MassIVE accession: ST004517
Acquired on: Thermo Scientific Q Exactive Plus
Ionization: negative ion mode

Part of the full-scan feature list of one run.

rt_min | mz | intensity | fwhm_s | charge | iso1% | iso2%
7.24 | 389.1251 | 1.3e5 | 4 | 1 | 24 | -
7.24 | 666.3203 | 8.0e4 | 4 | 1 | 29 | -
7.25 | 231.0880 | 7.8e4 | 4 | 1 | 13 | -
7.25 | 468.2473 | 3.8e5 | 3 | 1 | 23 | 3
7.25 | 218.0862 | 2.5e5 | 4 | 1 | 11 | 4
7.25 | 531.2434 | 1.1e5 | 3 | 1 | 25 | -
7.26 | 308.1545 | 1.3e5 | 4 | 1 | 17 | -
7.28 | 193.0511 | 4.0e5 | 4 | 1 | 10 | -
7.28 | 273.1352 | 1.8e5 | 4 | 1 | 16 | -
7.30 | 362.1652 | 1.2e5 | 3 | 1 | 19 | -
7.31 | 627.3008 | 1.1e5 | 3 | 1 | 33 | -
7.31 | 255.1245 | 9.3e4 | 4 | 1 | 12 | -
7.31 | 292.1562 | 7.4e4 | 4 | 1 | 19 | -
7.32 | 223.0618 | 1.2e5 | 4 | 1 | 11 | -
7.32 | 427.2346 | 1.1e5 | 3 | 1 | 19 | -
7.32 | 243.1244 | 8.6e4 | 4 | 1 | 11 | -
7.32 | 305.1514 | 4.8e5 | 3 | 1 | 17 | -
7.32 | 171.0668 | 1.5e5 | 3 | 1 | 8 | -
7.35 | 603.3247 | 9.8e5 | 3 | 1 | 27 | 8
7.35 | 299.1144 | 1.4e5 | 3 | 1 | 11 | -
7.35 | 259.1194 | 1.3e5 | 3 | 1 | 13 | -
7.35 | 361.2241 | 1.2e5 | 16 | 1 | 22 | -
7.36 | 248.0935 | 2.0e5 | 4 | 1 | 13 | -
7.36 | 298.0874 | 8.3e4 | 3 | 1 | 11 | -
7.36 | 300.1250 | 8.0e4 | 3 | 1 | 26 | -
7.38 | 231.1244 | 1.0e5 | 3 | 1 | 14 | -
7.40 | 390.2045 | 2.6e5 | 3 | 1 | 19 | -
7.40 | 316.1674 | 1.4e5 | 3 | 1 | 18 | -
7.40 | 255.1510 | 1.2e5 | 3 | 1 | 14 | -
7.40 | 407.1945 | 7.4e4 | 4 | - | - | -
7.41 | 112.9858 | 8.6e5 | 31 | - | - | -
7.41 | 273.0446 | 8.2e4 | 3 | - | - | -
7.41 | 236.0934 | 8.0e4 | 3 | 1 | 12 | -
7.42 | 679.3769 | 9.5e5 | 3 | 1 | 32 | 8
7.42 | 696.3672 | 2.2e5 | 3 | 1 | 30 | 8
7.43 | 455.2144 | 7.6e4 | 3 | 1 | 15 | -
7.45 | 693.3562 | 4.1e5 | 5 | 1 | 32 | 9
7.45 | 710.3465 | 8.7e4 | 6 | 1 | 38 | -
7.46 | 540.3049 | 2.3e5 | 3 | 1 | 33 | 5
7.46 | 503.2885 | 1.2e5 | 2 | 1 | 27 | -
7.47 | 89.0245 | 7.5e5 | 306 | - | - | -
7.47 | 385.2239 | 8.5e4 | 3 | 1 | 22 | -
7.47 | 384.1970 | 7.7e4 | 3 | 1 | 18 | -
7.48 | 272.0546 | 6.3e5 | 4 | 1 | 14 | -
7.48 | 289.0448 | 4.7e5 | 4 | 1 | 11 | -
7.48 | 431.1230 | 3.2e5 | 3 | 1 | 27 | -
7.48 | 158.0614 | 2.8e5 | 3 | - | - | -
7.48 | 262.0705 | 1.7e5 | 6 | 2 | 31 | -
7.48 | 348.9898 | 1.4e5 | 4 | - | - | -
7.48 | 303.9921 | 1.3e5 | 4 | 1 | 16 | 16
7.48 | 267.0627 | 1.0e5 | 3 | 1 | 14 | -
7.48 | 186.0564 | 9.3e4 | 3 | - | - | -
7.48 | 116.0506 | 8.8e4 | 3 | - | - | -
7.48 | 289.0836 | 8.5e4 | 3 | 1 | 21 | -
7.48 | 349.9981 | 8.1e4 | 4 | 1 | 15 | -
7.48 | 344.9952 | 7.4e4 | 4 | 1 | 18 | -
7.49 | 309.0444 | 1.4e5 | 3 | 1 | 21 | -
7.49 | 381.1022 | 8.8e4 | 10 | 1 | 19 | -
7.49 | 551.2889 | 7.4e4 | 3 | 1 | 34 | -
7.50 | 344.1544 | 9.5e4 | 6 | 1 | 19 | -
7.53 | 439.0715 | 7.9e4 | 3 | 1 | 22 | -
7.54 | 257.1667 | 6.6e5 | 3 | 1 | 17 | -
7.54 | 245.0938 | 5.8e5 | 3 | 1 | 14 | -
7.54 | 301.1565 | 3.2e5 | 3 | - | - | -
7.54 | 333.0083 | 2.4e5 | 3 | 1 | 17 | -
7.54 | 347.1621 | 1.2e5 | 3 | 1 | 20 | -
7.54 | 241.1089 | 9.7e4 | 4 | 1 | 11 | -
7.54 | 263.1507 | 8.1e4 | 11 | 1 | 18 | -
7.56 | 647.3507 | 8.3e5 | 3 | 1 | 31 | 8
7.56 | 305.1514 | 3.7e5 | 3 | 1 | 18 | -
7.56 | 317.1151 | 1.7e5 | 3 | 1 | 18 | -
7.56 | 267.0518 | 1.7e5 | 3 | 1 | 14 | -
7.57 | 382.1338 | 9.9e4 | 3 | - | - | -
7.58 | 483.0976 | 9.5e4 | 3 | 1 | 28 | -
7.59 | 286.1667 | 2.2e5 | 3 | 1 | 13 | -
7.59 | 513.2844 | 1.4e5 | 3 | 1 | 31 | 8
7.59 | 161.0248 | 1.1e5 | 4 | 1 | 11 | -
7.59 | 349.1623 | 7.6e4 | 3 | - | - | -
7.60 | 361.1302 | 4.1e5 | 3 | 1 | 21 | 3
7.61 | 740.3936 | 2.6e5 | 3 | 1 | 34 | 9
7.61 | 296.6177 | 8.8e4 | 6 | 2 | 30 | -
7.62 | 256.0657 | 1.2e5 | 4 | 1 | 12 | -
7.62 | 255.1245 | 1.1e5 | 4 | 1 | 15 | -
7.62 | 415.2031 | 9.7e4 | 3 | 1 | 22 | -
7.65 | 737.3830 | 3.8e5 | 6 | 1 | 33 | 9
7.66 | 257.1667 | 8.0e5 | 4 | 1 | 16 | -
7.66 | 146.9663 | 5.3e5 | 4 | - | - | -
7.66 | 301.1565 | 4.5e5 | 3 | 1 | 16 | -
7.66 | 409.2102 | 3.3e5 | 3 | 1 | 20 | -
7.66 | 259.1194 | 2.2e5 | 4 | 1 | 14 | -
7.66 | 347.1621 | 1.6e5 | 4 | 1 | 20 | -
7.66 | 346.2145 | 7.9e4 | 3 | 1 | 18 | -
7.67 | 447.2071 | 1.7e5 | 3 | 1 | 20 | 5
7.67 | 599.3428 | 1.3e5 | 3 | 1 | 27 | -
7.68 | 327.1029 | 1.5e5 | 4 | 1 | 14 | -
7.69 | 427.2348 | 2.3e5 | 3 | 1 | 23 | -
7.69 | 383.1293 | 1.4e5 | 3 | 1 | 18 | -
7.69 | 495.2109 | 1.0e5 | 3 | 1 | 24 | -
7.69 | 215.0932 | 7.9e4 | 4 | - | - | -
7.71 | 297.0988 | 4.8e5 | 3 | 1 | 15 | -
7.71 | 636.3742 | 1.1e5 | 3 | 1 | 39 | -
7.73 | 513.2845 | 1.4e5 | 3 | - | - | -
7.74 | 691.3772 | 7.8e5 | 3 | 1 | 34 | 9
7.74 | 335.1622 | 4.6e5 | 3 | 1 | 18 | 2
7.74 | 229.1087 | 1.0e5 | 4 | 1 | 16 | -
7.74 | 513.3081 | 8.0e4 | 3 | 1 | 25 | -
7.74 | 303.1359 | 7.8e4 | 3 | 1 | 15 | 20
7.79 | 112.9858 | 8.8e5 | 11 | - | - | -
7.79 | 146.9663 | 5.1e5 | 3 | - | - | -
7.79 | 784.4427 | 2.3e5 | 3 | 1 | 34 | 10
7.80 | 514.2855 | 3.0e5 | 3 | 1 | 26 | -
7.80 | 197.8084 | 8.0e4 | 4 | - | - | -
7.82 | 319.1307 | 2.9e5 | 6 | 1 | 21 | -
7.83 | 781.4317 | 3.7e5 | 6 | 1 | 37 | 10
7.83 | 383.1290 | 1.3e5 | 4 | 1 | 20 | -
7.83 | 287.6125 | 1.0e5 | 6 | 2 | 25 | -
7.83 | 397.1082 | 7.8e4 | 3 | 1 | 16 | -
7.84 | 112.9858 | 8.6e5 | 4 | - | - | -
7.85 | 144.0458 | 6.2e5 | 3 | - | - | -
7.86 | 146.9663 | 5.0e5 | 3 | - | - | -
7.87 | 343.1406 | 2.9e5 | 4 | 1 | 19 | 3
7.87 | 320.0784 | 9.3e4 | 3 | 1 | 15 | -
7.87 | 459.1520 | 7.7e4 | 5 | 1 | 18 | -
7.89 | 530.2804 | 1.5e5 | 3 | 1 | 32 | -
7.90 | 445.1910 | 1.4e5 | 3 | - | - | -
7.90 | 446.1944 | 8.1e4 | 3 | - | - | -
7.90 | 381.1020 | 9.7e5 | 3 | 1 | 18 | 3
7.90 | 289.1663 | 2.4e5 | 3 | 1 | 16 | -
7.92 | 209.0460 | 1.7e5 | 3 | 1 | 10 | -
7.92 | 735.4032 | 6.1e5 | 3 | 1 | 36 | 9
7.92 | 231.1243 | 4.1e5 | 3 | 1 | 12 | -
7.92 | 447.2073 | 9.4e4 | 3 | - | - | -
7.93 | 346.1701 | 1.1e5 | 3 | 1 | 20 | -
7.93 | 294.1354 | 1.1e5 | 5 | 1 | 15 | -
7.94 | 567.3159 | 2.6e5 | 3 | 1 | 28 | -
7.94 | 360.1491 | 1.0e5 | 3 | 1 | 18 | -
7.95 | 116.9288 | 3.0e5 | 28 | - | - | -
7.95 | 305.1514 | 1.0e5 | 3 | 1 | 16 | -
7.96 | 828.4701 | 2.2e5 | 3 | 1 | 36 | 11
7.96 | 245.5653 | 2.1e5 | 11 | 2 | 22 | -
7.96 | 197.1188 | 1.6e5 | 3 | 1 | 12 | -
7.96 | 90.1642 | 7.9e4 | 3 | - | - | -
7.98 | 287.1506 | 8.6e5 | 3 | 1 | 15 | 2
7.99 | 569.3341 | 3.9e5 | 3 | 1 | 34 | 7
7.99 | 825.4592 | 3.5e5 | 6 | 1 | 36 | 11
7.99 | 317.1150 | 7.3e4 | 7 | 1 | 18 | -
8.01 | 315.1246 | 7.7e4 | 3 | 1 | 19 | -
8.03 | 487.2381 | 1.6e5 | 3 | 1 | 27 | -
8.04 | 175.0438 | 2.4e5 | 4 | 1 | 8 | 5
8.04 | 237.0626 | 6.3e5 | 4 | 1 | 4 | 6
8.04 | 229.1450 | 2.4e5 | 3 | 1 | 14 | -
8.04 | 300.0583 | 9.7e4 | 3 | - | - | -
8.04 | 418.2356 | 9.2e4 | 3 | 1 | 19 | -
8.05 | 146.9663 | 5.3e5 | 8 | - | - | -
8.05 | 167.0717 | 4.7e5 | 3 | 1 | 9 | -
8.05 | 447.2067 | 7.7e4 | 3 | - | - | -
8.05 | 415.1367 | 7.6e4 | 4 | 1 | 20 | -
8.07 | 341.1249 | 4.7e5 | 3 | 1 | 18 | -
8.08 | 387.1306 | 1.4e5 | 3 | 1 | 16 | -
8.08 | 346.1701 | 9.9e4 | 3 | - | - | -
8.09 | 779.4524 | 4.8e5 | 3 | 1 | 39 | 12
8.10 | 112.9858 | 9.6e5 | 15 | - | - | -
8.10 | 332.1545 | 1.8e5 | 4 | 1 | 19 | -
8.10 | 197.8084 | 9.2e4 | 4 | - | - | -
8.10 | 401.1098 | 7.7e4 | 4 | 1 | 19 | -
8.11 | 872.5231 | 1.9e5 | 3 | 1 | 37 | 13
8.11 | 95.0562 | 7.8e4 | 3 | - | - | -
8.13 | 445.1910 | 2.7e5 | 4 | 1 | 24 | -
8.13 | 309.0446 | 2.5e5 | 3 | 1 | 15 | -
8.13 | 157.0873 | 1.9e5 | 4 | 1 | 9 | -
8.13 | 354.2406 | 1.4e5 | 3 | 1 | 21 | -
8.13 | 145.0874 | 1.2e5 | 5 | - | - | -
8.13 | 359.1260 | 9.2e4 | 3 | 1 | 19 | -
8.16 | 869.5118 | 2.8e5 | 6 | 1 | 43 | 15
8.16 | 279.0915 | 8.6e4 | 3 | - | - | -
8.16 | 269.0462 | 8.2e4 | 4 | 1 | 13 | -
8.17 | 389.0920 | 3.5e5 | 4 | 1 | 17 | 4
8.17 | 295.6097 | 3.1e5 | 6 | 2 | 32 | -
8.17 | 319.1306 | 2.4e5 | 4 | 1 | 17 | -
8.18 | 306.1387 | 1.2e5 | 6 | 1 | 14 | -
8.18 | 418.2355 | 9.8e4 | 3 | 1 | 26 | -
8.20 | 341.2089 | 9.0e4 | 4 | 1 | 18 | -
8.20 | 404.2045 | 8.3e4 | 5 | 1 | 20 | -
8.20 | 447.1780 | 1.1e5 | 7 | 1 | 23 | -
8.21 | 146.9663 | 5.5e5 | 9 | - | - | -
8.21 | 359.1144 | 2.2e5 | 3 | 1 | 21 | -
8.24 | 209.0800 | 3.3e5 | 3 | 1 | 8 | -
8.24 | 288.6202 | 2.7e5 | 14 | 2 | 30 | -
8.24 | 125.0974 | 1.4e5 | 3 | - | - | -
8.24 | 296.6177 | 9.7e4 | 6 | 2 | 34 | -
8.24 | 823.4799 | 4.7e5 | 3 | 1 | 42 | 12
8.24 | 252.5732 | 3.2e5 | 10 | 2 | 23 | -
8.26 | 916.5520 | 1.8e5 | 3 | 1 | 42 | 13
8.27 | 116.9287 | 2.9e5 | 26 | - | - | -
8.27 | 173.0823 | 2.7e5 | 3 | 1 | 9 | -
8.27 | 303.1357 | 2.0e5 | 5 | 1 | 16 | -
8.28 | 335.1621 | 5.0e5 | 3 | 1 | 19 | 3
8.28 | 259.1458 | 1.0e5 | 3 | 1 | 15 | -
8.28 | 461.1860 | 3.2e5 | 3 | 1 | 24 | -
8.28 | 255.1245 | 2.2e5 | 3 | 1 | 15 | -
8.28 | 514.2854 | 1.7e5 | 3 | 1 | 30 | -
8.28 | 569.2955 | 1.0e5 | 4 | 1 | 29 | -
8.30 | 913.5409 | 2.6e5 | 6 | 1 | 40 | 16
8.30 | 529.3394 | 1.8e5 | 7 | 1 | 33 | 7
8.31 | 273.1715 | 1.9e5 | 4 | 1 | 13 | -
8.32 | 146.9663 | 5.3e5 | 4 | - | - | -
8.32 | 431.2119 | 8.6e4 | 3 | - | - | -
8.33 | 473.2778 | 3.7e5 | 5 | 1 | 26 | 4
8.33 | 355.1043 | 1.7e5 | 5 | 1 | 18 | 10
8.34 | 245.1400 | 4.2e5 | 3 | 1 | 12 | -
8.34 | 203.1295 | 1.9e5 | 4 | 1 | 11 | -
8.36 | 385.1513 | 4.8e5 | 3 | 1 | 21 | 3
8.36 | 269.0463 | 2.6e5 | 3 | 1 | 13 | -
8.37 | 283.1193 | 1.3e5 | 4 | 1 | 17 | -
8.38 | 484.1293 | 2.0e5 | 3 | 1 | 21 | -
8.38 | 200.0933 | 1.6e5 | 15 | 1 | 9 | -
8.38 | 867.5327 | 3.5e5 | 3 | 1 | 46 | 13
8.39 | 431.1568 | 2.2e5 | 4 | 1 | 19 | -
8.39 | 960.5628 | 1.4e5 | 4 | 1 | 46 | 14
8.39 | 197.8085 | 1.1e5 | 4 | - | - | -
8.39 | 195.8114 | 8.2e4 | 4 | - | - | -
8.42 | 445.1910 | 9.3e5 | 3 | 1 | 24 | 2
8.42 | 269.1402 | 1.1e5 | 4 | 1 | 13 | -
8.42 | 209.0954 | 8.0e4 | 6 | - | - | -
8.43 | 343.2134 | 4.3e5 | 5 | 1 | 18 | -
8.43 | 957.5516 | 2.4e5 | 7 | 1 | 44 | 13
8.45 | 243.1243 | 9.5e5 | 7 | - | - | -
8.45 | 417.1598 | 4.9e5 | 4 | 1 | 22 | 4
8.45 | 545.2593 | 1.8e5 | 3 | 1 | 22 | -
8.45 | 528.2686 | 1.3e5 | 3 | 1 | 27 | -
8.46 | 486.2542 | 1.6e5 | 3 | 1 | 30 | -
8.46 | 137.0247 | 9.5e4 | 5 | - | - | -
8.46 | 431.2118 | 1.2e5 | 3 | 1 | 22 | -
8.46 | 445.1362 | 8.6e4 | 3 | 1 | 24 | -
8.47 | 146.9663 | 5.9e5 | 3 | - | - | -
8.48 | 273.1715 | 1.9e5 | 7 | 1 | 15 | -
8.48 | 360.1859 | 1.1e5 | 3 | - | - | -
8.48 | 535.3764 | 8.8e4 | 3 | 1 | 35 | -
8.49 | 557.2913 | 7.6e4 | 3 | 1 | 34 | -
8.51 | 401.2189 | 8.8e4 | 3 | 1 | 17 | -
8.52 | 911.5613 | 2.8e5 | 3 | 1 | 44 | 15
8.53 | 414.1235 | 2.0e5 | 3 | 1 | 20 | -
8.53 | 289.6180 | 1.3e5 | 6 | 2 | 34 | -
8.53 | 1004.5904 | 1.2e5 | 3 | 1 | 47 | 14
8.53 | 375.1456 | 7.8e4 | 3 | 1 | 25 | -
8.54 | 578.2472 | 1.7e5 | 7 | 1 | 31 | 8
8.54 | 241.8996 | 1.2e5 | 85 | - | - | -
8.55 | 231.1242 | 1.3e5 | 4 | 1 | 13 | -
8.56 | 253.0653 | 1.0e5 | 16 | - | - | -
8.56 | 461.1856 | 9.9e4 | 3 | 1 | 21 | -
8.56 | 293.1037 | 7.9e4 | 3 | 1 | 15 | -
8.57 | 146.9662 | 5.4e5 | 3 | - | - | -
8.57 | 445.1908 | 3.2e5 | 3 | 1 | 24 | -
8.57 | 1001.5792 | 2.1e5 | 6 | 1 | 45 | 15
8.61 | 399.1304 | 1.6e5 | 4 | 1 | 21 | -
8.61 | 512.2696 | 9.9e4 | 3 | 1 | 31 | -
8.62 | 429.1773 | 4.0e5 | 3 | 1 | 21 | 4
8.62 | 336.1494 | 1.3e5 | 3 | 1 | 17 | -
8.62 | 466.2353 | 9.2e4 | 3 | 1 | 27 | -
8.62 | 332.1412 | 9.7e4 | 3 | 1 | 23 | -
8.64 | 443.1753 | 3.2e5 | 3 | 1 | 23 | -
8.64 | 214.8805 | 2.4e5 | 111 | - | - | -
8.64 | 475.1830 | 3.5e5 | 3 | 1 | 24 | 5
8.64 | 955.5721 | 2.5e5 | 3 | 1 | 48 | 16
8.64 | 514.2855 | 1.1e5 | 6 | 1 | 27 | -
8.64 | 1048.6184 | 1.0e5 | 3 | 1 | 49 | 18
8.66 | 216.8774 | 7.3e4 | 114 | - | - | -
8.67 | 343.0863 | 5.1e5 | 4 | 1 | 15 | 4
8.68 | 273.1714 | 1.9e5 | 4 | 1 | 16 | -
8.68 | 197.0824 | 1.1e5 | 4 | 1 | 13 | -
8.69 | 295.0829 | 8.9e4 | 3 | 1 | 14 | -
8.70 | 1045.6071 | 1.8e5 | 7 | - | - | -
8.70 | 200.1297 | 1.2e5 | 4 | 1 | 10 | -
8.70 | 693.3168 | 7.8e4 | 3 | 2 | 82 | -
8.71 | 413.2010 | 2.7e5 | 3 | 1 | 25 | 5
8.72 | 489.1623 | 9.3e4 | 4 | 1 | 24 | -
8.73 | 146.9662 | 5.7e5 | 9 | - | - | -
8.74 | 443.6592 | 1.1e5 | 7 | 1 | 18 | -
8.74 | 1046.6106 | 9.0e4 | 7 | - | - | -
8.75 | 466.2352 | 1.5e5 | 3 | 1 | 27 | -
8.75 | 155.1081 | 9.8e4 | 4 | - | - | -
8.76 | 146.9662 | 5.5e5 | 7 | - | - | -
8.76 | 380.1469 | 2.9e5 | 3 | 1 | 18 | -
8.76 | 1092.6252 | 8.5e4 | 3 | 1 | 53 | 17
8.76 | 430.2276 | 8.1e4 | 7 | - | - | -
8.76 | 385.1389 | 7.5e4 | 3 | 1 | 22 | -
8.77 | 999.5999 | 2.2e5 | 3 | 1 | 52 | 16
8.78 | 319.1668 | 4.9e5 | 4 | 1 | 18 | -
8.78 | 257.1665 | 3.1e5 | 4 | 1 | 16 | -
8.78 | 365.1724 | 3.1e5 | 4 | 1 | 20 | -
8.78 | 301.1564 | 1.2e5 | 4 | 1 | 21 | -
8.78 | 429.1958 | 8.9e4 | 3 | 1 | 25 | -
8.79 | 257.1401 | 2.0e5 | 4 | 1 | 14 | -
8.79 | 341.1183 | 1.0e5 | 4 | 1 | 18 | -
8.80 | 459.1703 | 5.8e5 | 4 | 1 | 24 | -
8.80 | 229.0816 | 1.9e5 | 4 | 2 | 24 | -
8.80 | 426.1965 | 1.4e5 | 5 | 1 | 31 | -
8.81 | 296.6175 | 4.3e5 | 8 | 2 | 30 | -
8.81 | 1089.6144 | 1.5e5 | 6 | 1 | 59 | 26
8.82 | 445.1911 | 7.6e4 | 4 | - | - | -
8.83 | 473.2037 | 3.5e5 | 3 | 1 | 22 | -
8.84 | 443.1569 | 1.7e5 | 4 | - | - | -
8.84 | 436.2381 | 8.4e4 | 9 | - | - | -
8.84 | 446.1855 | 8.2e4 | 3 | - | - | -
8.86 | 257.1302 | 2.1e5 | 4 | 1 | 15 | -
8.86 | 199.0980 | 4.0e5 | 5 | 1 | 10 | -
8.86 | 657.3323 | 1.9e5 | 3 | 1 | 41 | 10
8.87 | 443.1751 | 3.8e5 | 3 | 1 | 24 | -
8.87 | 187.8614 | 2.5e5 | 92 | - | - | -
8.87 | 1136.6526 | 7.4e4 | 3 | 1 | 55 | 25
8.88 | 1119.6620 | 9.4e5 | 3 | 1 | 57 | 21
8.88 | 519.2092 | 6.0e5 | 3 | 1 | 25 | 6
8.89 | 1043.6280 | 2.0e5 | 3 | 1 | 49 | 20
8.89 | 146.9662 | 5.6e5 | 5 | - | - | -
8.90 | 315.1359 | 1.9e5 | 4 | - | - | -
8.90 | 200.1297 | 9.7e4 | 4 | 1 | 13 | -
8.91 | 359.1719 | 1.0e5 | 7 | 1 | 18 | -
8.91 | 409.2602 | 9.0e4 | 3 | 1 | 24 | -
8.93 | 319.0804 | 7.5e4 | 3 | - | - | -
8.94 | 533.1885 | 9.8e4 | 3 | 1 | 23 | -
8.95 | 319.1668 | 5.9e5 | 4 | 1 | 18 | 3
8.95 | 257.1665 | 3.1e5 | 5 | 1 | 19 | -
8.95 | 365.1723 | 2.8e5 | 5 | 1 | 21 | 6
8.95 | 179.0353 | 1.4e5 | 4 | 1 | 9 | -
8.95 | 301.1563 | 1.2e5 | 5 | 1 | 22 | -
8.95 | 382.1625 | 9.5e4 | 4 | 1 | 17 | -
8.96 | 351.1067 | 1.6e5 | 6 | 1 | 17 | -
8.96 | 368.0967 | 1.0e5 | 6 | 1 | 20 | -
8.96 | 346.1149 | 8.4e4 | 6 | 1 | 16 | -
8.96 | 239.1293 | 7.5e4 | 6 | - | - | -
8.97 | 1133.6414 | 1.5e5 | 6 | 1 | 55 | 22
8.98 | 1163.6883 | 8.1e5 | 3 | 1 | 56 | 20
8.98 | 146.9662 | 6.0e5 | 11 | - | - | -
8.99 | 229.1084 | 4.4e5 | 3 | 1 | 11 | -
8.99 | 1087.6344 | 1.6e5 | 3 | 1 | 60 | 18
8.99 | 529.3391 | 7.7e4 | 9 | - | - | -
9.01 | 287.6122 | 2.6e5 | 8 | 2 | 32 | -
9.01 | 375.2029 | 2.3e5 | 4 | 1 | 21 | -
9.01 | 333.1463 | 1.0e5 | 4 | 1 | 20 | -
9.03 | 517.2298 | 3.3e5 | 3 | 1 | 24 | 5
9.03 | 347.1618 | 2.1e5 | 3 | 1 | 19 | -
9.03 | 380.1469 | 3.4e5 | 3 | 1 | 22 | -
9.03 | 501.2173 | 1.5e5 | 3 | 1 | 29 | -
9.03 | 385.1388 | 8.0e4 | 3 | 1 | 16 | -
9.03 | 391.1887 | 7.7e4 | 3 | 1 | 23 | -
9.05 | 405.2037 | 1.6e5 | 4 | 1 | 29 | -
9.05 | 487.1830 | 1.5e5 | 4 | 1 | 28 | -
9.05 | 453.0869 | 1.0e5 | 4 | 1 | 18 | -
9.05 | 339.1566 | 8.2e4 | 4 | 1 | 25 | -
9.05 | 377.0707 | 2.1e5 | 5 | 1 | 21 | -
9.05 | 245.1399 | 1.5e5 | 3 | 1 | 16 | -
9.06 | 447.2065 | 1.8e5 | 3 | 1 | 22 | -
9.06 | 439.0711 | 8.9e4 | 3 | 1 | 22 | -
9.06 | 223.0289 | 8.1e4 | 3 | - | - | -
9.07 | 563.2354 | 8.0e5 | 3 | 1 | 26 | 7
9.07 | 266.6069 | 1.3e5 | 11 | 2 | 28 | -
9.07 | 464.1867 | 1.1e5 | 3 | 1 | 25 | -
9.07 | 1177.6686 | 1.0e5 | 6 | 1 | 62 | 21
9.07 | 580.2255 | 8.0e4 | 3 | 1 | 27 | -
9.07 | 296.1621 | 7.9e4 | 4 | - | - | -
9.09 | 357.1019 | 7.5e5 | 3 | 1 | 17 | 4
9.09 | 327.2182 | 1.1e5 | 12 | - | - | -
9.10 | 1131.6619 | 1.3e5 | 3 | 1 | 56 | 17
9.13 | 577.2144 | 8.6e4 | 7 | 1 | 33 | -
9.13 | 303.0877 | 7.4e4 | 3 | - | - | -
9.14 | 354.1021 | 1.5e5 | 4 | 1 | 18 | -
9.14 | 271.1556 | 7.6e4 | 4 | - | - | -
9.15 | 345.2286 | 1.9e5 | 6 | 1 | 20 | -
9.15 | 360.1855 | 1.2e5 | 3 | 1 | 24 | -
9.16 | 146.9661 | 7.2e5 | 7 | - | - | -
9.16 | 470.2762 | 5.0e5 | 3 | 1 | 26 | 6
9.16 | 815.5922 | 2.5e5 | 3 | 1 | 51 | -
9.16 | 492.2971 | 2.2e5 | 3 | 1 | 27 | -
9.16 | 377.0704 | 1.8e5 | 3 | 1 | 24 | -
9.16 | 337.0393 | 1.6e5 | 3 | 1 | 17 | -
9.16 | 492.2585 | 1.3e5 | 3 | 1 | 27 | -
9.16 | 375.2029 | 1.2e5 | 3 | 1 | 23 | -
9.16 | 553.2105 | 9.4e4 | 3 | 1 | 29 | 18
9.16 | 555.2750 | 9.1e4 | 3 | 1 | 32 | -
9.17 | 475.2681 | 4.6e5 | 4 | 1 | 29 | 5
9.17 | 429.1956 | 1.7e5 | 4 | 1 | 24 | -
9.17 | 443.2570 | 1.2e5 | 3 | 1 | 31 | 29
9.17 | 162.8394 | 1.0e5 | 46 | - | - | -
9.17 | 369.0555 | 3.4e5 | 3 | 1 | 17 | -
9.17 | 223.1343 | 2.5e5 | 4 | 1 | 13 | -
9.19 | 466.2928 | 2.1e5 | 4 | 1 | 26 | -
9.19 | 307.0650 | 1.4e5 | 3 | 1 | 15 | -
9.19 | 514.2848 | 3.3e5 | 3 | 1 | 32 | 4
9.19 | 347.1616 | 2.3e5 | 3 | 1 | 21 | -
9.19 | 398.1647 | 1.5e5 | 5 | 1 | 20 | -
9.19 | 464.1863 | 1.1e5 | 3 | 1 | 25 | -
9.19 | 1175.6888 | 1.0e5 | 3 | 1 | 55 | -
9.19 | 980.5230 | 8.2e4 | 3 | 1 | 50 | -
9.21 | 561.2557 | 2.8e5 | 3 | 1 | 29 | -
9.21 | 929.5411 | 1.7e5 | 4 | 1 | 53 | 16
9.21 | 418.2274 | 1.4e5 | 3 | 1 | 25 | -
9.21 | 159.1029 | 1.0e5 | 4 | - | - | -
9.21 | 101.3913 | 1.0e5 | 3 | - | - | -
9.21 | 951.5453 | 8.0e4 | 3 | 1 | 47 | -
9.22 | 497.3126 | 1.0e5 | 3 | 1 | 30 | -
